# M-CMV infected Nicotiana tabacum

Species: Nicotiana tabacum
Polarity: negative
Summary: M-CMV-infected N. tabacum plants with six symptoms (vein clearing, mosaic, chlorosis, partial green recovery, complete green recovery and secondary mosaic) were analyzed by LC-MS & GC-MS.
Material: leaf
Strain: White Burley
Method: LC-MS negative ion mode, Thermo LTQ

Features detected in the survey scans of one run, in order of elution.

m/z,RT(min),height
618.6,5.20,9.2e2
506.6,5.20,7.6e2
416.4,5.20,7.4e2
378.6,5.20,7.0e2
923.0,5.21,3.8e3
290.3,5.21,3.6e3
509.2,5.21,2.4e3
671.4,5.21,2.0e3
669.4,5.21,1.7e3
460.4,5.21,1.7e3
489.4,5.21,1.4e3
282.5,5.21,1.4e3
746.3,5.21,1.2e3
382.5,5.21,1.2e3
813.7,5.21,8.4e2
674.4,5.21,8.4e2
441.5,5.21,7.8e2
306.4,5.21,7.6e2
574.5,5.21,7.4e2
362.3,5.21,7.2e2
350.6,5.21,6.6e2
580.2,5.21,4.8e3
395.3,5.21,4.0e3
351.3,5.21,2.3e3
369.5,5.21,2.1e3
629.4,5.21,2.1e3
549.2,5.21,2.0e3
565.2,5.21,2.0e3
305.3,5.21,1.6e3
757.4,5.21,1.6e3
758.5,5.21,1.6e3
393.4,5.21,1.5e3
513.2,5.21,1.2e3
363.4,5.21,1.2e3
379.1,5.21,1.2e3
728.6,5.21,1.1e3
402.4,5.21,1.1e3
474.5,5.21,9.5e2
699.6,5.21,9.3e2
766.7,5.21,9.0e2
368.5,5.21,8.6e2
859.5,5.21,8.5e2
719.7,5.21,8.2e2
821.0,5.21,7.9e2
695.9,5.21,7.6e2
453.5,5.21,7.2e2
341.3,5.22,2.7e3
713.2,5.22,1.3e3
655.4,5.22,1.3e3
463.6,5.22,1.1e3
454.7,5.22,9.0e2
392.6,5.22,8.1e2
522.6,5.22,6.9e2
221.3,5.23,2.3e3
956.8,5.23,1.4e3
391.3,5.23,1.2e3
352.4,5.23,1.0e3
771.9,5.23,8.1e2
643.2,5.24,4.8e3
659.4,5.24,4.1e3
807.5,5.24,8.5e2
592.4,5.25,2.3e3
698.6,5.25,1.7e3
918.6,5.25,1.6e3
465.5,5.25,1.5e3
398.7,5.25,1.5e3
429.4,5.25,1.3e3
490.4,5.25,1.1e3
427.3,5.25,9.8e2
720.7,5.25,9.7e2
741.7,5.25,7.3e2
818.4,5.25,1.7e3
384.4,5.25,1.3e3
651.4,5.26,2.3e3
529.4,5.26,2.2e3
677.2,5.26,1.9e3
380.9,5.26,1.7e3
774.7,5.26,1.5e3
393.0,5.26,1.2e3
773.1,5.26,1.1e3
563.2,5.26,9.9e2
464.4,5.26,7.8e2
416.6,5.26,7.1e2
823.6,5.26,6.9e2
337.4,5.27,4.1e3
383.5,5.27,2.2e3
336.6,5.27,1.5e3
803.5,5.27,1.3e3
781.7,5.27,1.1e3
390.3,5.27,1.1e3
210.2,5.27,9.7e2
275.4,5.27,8.7e2
286.3,5.27,7.2e2
691.5,5.28,5.0e3
725.6,5.28,4.5e3
338.5,5.28,3.8e3
243.3,5.28,3.5e3
797.4,5.28,1.7e3
497.3,5.28,1.6e3
717.2,5.28,1.5e3
958.4,5.28,1.4e3
908.9,5.28,1.2e3
655.8,5.28,1.2e3
856.5,5.28,1.1e3
755.4,5.28,8.2e2
767.6,5.28,7.6e2
609.3,5.28,7.4e2
509.1,5.29,3.4e3
233.2,5.29,3.1e3
381.3,5.29,2.9e3
566.6,5.29,2.8e3
669.1,5.29,1.7e3
607.3,5.29,1.4e3
467.3,5.29,1.1e3
609.8,5.29,6.3e2
180.1,5.29,4.8e3
326.4,5.29,3.6e3
960.5,5.29,3.4e3
711.6,5.29,3.0e3
567.4,5.29,1.7e3
363.2,5.29,1.4e3
662.5,5.30,2.6e3
372.5,5.30,1.7e3
419.5,5.30,1.3e3
673.4,5.31,4.5e3
398.4,5.31,4.0e3
225.2,5.31,3.8e3
355.2,5.31,3.3e3
237.4,5.31,2.1e3
683.0,5.31,2.0e3
374.5,5.31,1.3e3
479.5,5.31,9.1e2
240.3,5.31,7.5e2
291.3,5.32,4.8e3
106.3,5.32,3.9e3
400.4,5.32,1.9e3
489.4,5.32,1.5e3
822.2,5.32,1.5e3
693.5,5.32,1.4e3
487.4,5.32,1.4e3
85.1,5.32,1.1e3
88.3,5.33,4.1e3
259.2,5.33,2.0e3
752.4,5.33,1.7e3
855.4,5.33,1.7e3
666.8,5.33,1.3e3
174.2,5.33,8.6e2
86.3,5.33,8.6e2
983.9,5.33,7.0e2
529.7,5.33,5.1e3
250.4,5.33,4.2e3
413.1,5.33,3.8e3
573.4,5.33,2.9e3
515.5,5.33,2.9e3
901.7,5.33,2.4e3
773.5,5.33,2.3e3
285.4,5.33,2.3e3
305.4,5.33,2.1e3
805.1,5.33,1.8e3
917.6,5.33,1.3e3
324.5,5.33,1.2e3
382.5,5.33,7.1e2
109.0,5.34,2.9e3
459.2,5.34,2.7e3
698.8,5.34,1.3e3
899.5,5.34,1.1e3
303.4,5.34,8.6e2
621.7,5.35,4.1e3
551.4,5.35,3.9e3
371.3,5.35,3.1e3
959.4,5.35,2.9e3
756.6,5.35,2.7e3
845.8,5.35,2.4e3
604.7,5.35,2.1e3
779.7,5.35,2.0e3
929.5,5.35,1.8e3
714.7,5.35,1.8e3
474.6,5.35,1.6e3
928.4,5.35,1.5e3
696.8,5.35,1.3e3
853.7,5.35,1.3e3
744.7,5.35,1.2e3
740.2,5.35,1.0e3
388.4,5.35,1.0e3
991.0,5.36,3.8e3
456.7,5.36,3.0e3
940.5,5.36,2.3e3
203.1,5.36,1.9e3
653.8,5.36,1.7e3
715.6,5.36,1.6e3
393.3,5.36,1.5e3
205.2,5.36,1.3e3
854.6,5.36,1.3e3
611.6,5.36,1.3e3
625.3,5.36,1.1e3
416.4,5.36,9.3e2
641.5,5.37,5.0e3
481.5,5.37,4.4e3
805.6,5.37,4.2e3
275.3,5.37,2.6e3
712.7,5.37,2.6e3
944.4,5.37,1.9e3
391.5,5.37,1.8e3
860.4,5.37,1.4e3
132.1,5.37,1.3e3
974.8,5.37,1.1e3
623.9,5.37,8.8e2
224.5,5.37,7.6e2
629.5,5.37,4.0e3
239.3,5.37,3.9e3
631.6,5.37,2.5e3
722.6,5.37,1.9e3
377.3,5.37,1.7e3
280.4,5.37,1.7e3
477.6,5.37,1.3e3
748.6,5.37,1.2e3
352.4,5.38,5.1e3
844.8,5.38,4.7e3
804.8,5.38,3.3e3
956.3,5.38,3.1e3
700.6,5.38,3.1e3
695.3,5.38,2.8e3
599.7,5.38,2.5e3
692.2,5.38,2.1e3
651.4,5.38,2.0e3
961.3,5.38,1.8e3
668.5,5.38,1.7e3
972.7,5.38,1.4e3
538.5,5.38,1.3e3
440.5,5.38,1.3e3
815.6,5.38,1.3e3
849.7,5.38,1.2e3
463.4,5.38,1.1e3
367.4,5.39,4.4e3
396.8,5.39,3.4e3
189.2,5.39,2.2e3
516.4,5.39,2.1e3
755.5,5.39,1.9e3
977.9,5.39,1.9e3
376.3,5.39,1.7e3
497.6,5.39,1.6e3
771.8,5.39,1.6e3
970.5,5.39,1.4e3
787.6,5.39,4.7e3
739.6,5.39,4.6e3
683.6,5.39,3.6e3
658.7,5.39,2.2e3
729.5,5.39,1.9e3
425.5,5.39,1.8e3
892.6,5.39,1.6e3
449.6,5.39,1.5e3
443.3,5.39,1.4e3
950.4,5.39,1.1e3
888.5,5.40,5.0e3
667.3,5.40,4.5e3
726.7,5.40,2.6e3
723.4,5.40,2.6e3
188.3,5.40,1.8e3
606.9,5.40,1.1e3
351.4,5.41,3.9e3
609.0,5.41,3.0e3
809.6,5.41,2.8e3
966.5,5.41,1.6e3
218.2,5.41,1.3e3
780.7,5.41,1.2e3
409.2,5.41,4.4e3
973.1,5.41,3.3e3
773.2,5.41,3.0e3
764.7,5.41,2.6e3
971.5,5.41,2.6e3
609.5,5.41,2.4e3
412.6,5.41,2.3e3
317.5,5.41,2.1e3
520.6,5.41,2.0e3
965.9,5.41,1.7e3
298.5,5.41,1.6e3
861.5,5.41,1.1e3
885.7,5.41,1.1e3
930.6,5.41,9.6e2
457.1,5.42,3.9e3
980.8,5.42,3.5e3
441.6,5.42,2.9e3
473.2,5.42,2.9e3
972.4,5.42,2.7e3
770.1,5.42,2.4e3
964.5,5.42,2.2e3
411.5,5.42,2.0e3
683.0,5.42,1.8e3
282.4,5.42,1.7e3
422.9,5.42,1.7e3
806.6,5.42,1.6e3
836.5,5.42,1.5e3
201.2,5.42,1.3e3
820.7,5.42,1.1e3
581.4,5.42,1.1e3
947.6,5.42,1.0e3
476.6,5.43,4.7e3
379.5,5.43,4.6e3
579.3,5.43,2.6e3
778.3,5.43,2.2e3
276.3,5.43,2.2e3
335.4,5.43,2.0e3
491.0,5.43,1.6e3
514.5,5.43,1.3e3
979.6,5.43,1.3e3
489.6,5.43,8.3e2
85.0,5.43,7.2e2
664.4,5.43,2.7e3
681.6,5.43,2.6e3
984.6,5.43,2.0e3
413.3,5.43,1.7e3
794.7,5.43,1.4e3
902.9,5.43,1.1e3
407.4,5.44,2.9e3
963.6,5.44,2.1e3
997.5,5.44,2.0e3
967.8,5.44,1.5e3
947.8,5.44,1.3e3
852.7,5.44,1.1e3
976.7,5.44,1.0e3
273.3,5.44,9.7e2
694.9,5.45,2.3e3
245.3,5.45,2.1e3
969.4,5.45,1.7e3
685.5,5.45,1.5e3
506.6,5.45,9.4e2
262.4,5.46,3.9e3
723.6,5.46,3.2e3
970.9,5.46,1.8e3
741.8,5.46,1.7e3
429.4,5.46,1.6e3
691.2,5.46,1.6e3
943.5,5.46,1.5e3
233.3,5.46,9.4e2
231.2,5.46,9.0e2
712.9,5.46,5.0e3
369.4,5.46,3.0e3
688.5,5.46,2.9e3
234.3,5.46,2.7e3
995.0,5.46,2.4e3
226.2,5.46,2.2e3
813.5,5.46,2.2e3
607.3,5.46,1.5e3
264.4,5.46,9.7e2
901.2,5.46,8.2e2
303.4,5.47,2.2e3
636.7,5.47,2.0e3
388.4,5.47,1.5e3
400.3,5.47,1.4e3
890.7,5.47,1.3e3
870.8,5.47,1.2e3
987.2,5.47,1.1e3
837.6,5.47,1.1e3
193.2,5.47,9.1e2
836.7,5.47,8.6e2
922.0,5.48,4.4e3
723.1,5.48,3.0e3
823.7,5.48,2.6e3
891.6,5.48,2.1e3
967.0,5.48,1.8e3
120.0,5.48,1.7e3
479.6,5.48,1.6e3
174.0,5.48,1.4e3
999.4,5.48,1.4e3
247.2,5.48,1.3e3
692.8,5.48,1.2e3
682.8,5.49,2.8e3
877.8,5.49,2.3e3
474.4,5.49,1.8e3
781.9,5.49,1.7e3
996.7,5.49,1.6e3
141.1,5.49,1.5e3
425.4,5.49,1.1e3
545.5,5.49,8.8e2
377.3,5.49,8.1e2
172.4,5.49,2.8e3
389.4,5.49,2.6e3
920.7,5.49,2.6e3
992.4,5.49,2.2e3
353.6,5.49,2.2e3
638.7,5.49,2.2e3
361.4,5.49,1.9e3
961.0,5.49,1.7e3
782.6,5.49,1.5e3
524.6,5.49,1.3e3
664.8,5.49,8.3e2
334.5,5.50,4.2e3
666.9,5.50,2.7e3
249.4,5.50,2.5e3
386.8,5.50,2.3e3
985.6,5.50,2.3e3
443.6,5.50,1.7e3
552.7,5.50,1.6e3
471.5,5.50,1.4e3
928.7,5.51,3.5e3
983.4,5.51,3.1e3
343.4,5.51,3.1e3
636.3,5.51,2.4e3
690.7,5.51,2.4e3
189.1,5.51,2.1e3
